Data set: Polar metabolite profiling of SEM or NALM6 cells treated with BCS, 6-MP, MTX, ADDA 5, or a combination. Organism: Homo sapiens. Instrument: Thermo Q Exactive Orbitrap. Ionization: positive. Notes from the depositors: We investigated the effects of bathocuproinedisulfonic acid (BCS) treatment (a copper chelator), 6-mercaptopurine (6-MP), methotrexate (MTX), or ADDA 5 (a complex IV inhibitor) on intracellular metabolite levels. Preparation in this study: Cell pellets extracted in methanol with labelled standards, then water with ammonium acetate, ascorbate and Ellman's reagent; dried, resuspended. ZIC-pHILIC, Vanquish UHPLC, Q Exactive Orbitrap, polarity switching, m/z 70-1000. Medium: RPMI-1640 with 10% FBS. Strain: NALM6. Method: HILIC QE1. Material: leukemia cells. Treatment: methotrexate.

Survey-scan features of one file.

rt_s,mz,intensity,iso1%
876,381.170,4.2e4,-
876,508.002,4.1e4,-
876,161.096,4.0e4,-
876,98.096,3.9e4,-
876,322.076,3.3e4,-
876,153.102,3.2e4,-
877,75.055,3.7e5,-
877,183.040,3.3e4,-
879,127.086,4.3e4,-
879,313.118,3.9e4,-
879,448.362,3.2e4,-
881,126.093,8.6e4,-
881,378.968,4.2e4,-
881,471.269,3.5e4,-
881,172.169,3.5e4,-
881,191.045,3.5e4,-
881,256.263,3.3e4,-
882,170.081,4.3e4,-
882,121.076,3.1e4,-
882,225.196,3.1e4,-
884,242.065,3.3e4,-
884,312.125,3.1e4,-
887,124.083,3.7e5,-
887,445.177,3.8e4,-
887,368.164,3.6e4,-
894,173.092,3.1e4,-
895,126.093,8.9e4,-
895,197.103,6.0e4,-
895,91.050,3.7e4,-
895,260.185,3.6e4,-
897,124.102,4.0e4,-
897,286.097,3.3e4,-
897,267.083,3.1e4,-
900,124.083,4.7e5,-
900,124.081,2.5e5,-
900,196.016,8.9e4,-
900,153.102,4.2e4,-
900,436.009,4.1e4,-
900,259.088,3.4e4,-
900,442.037,3.1e4,-
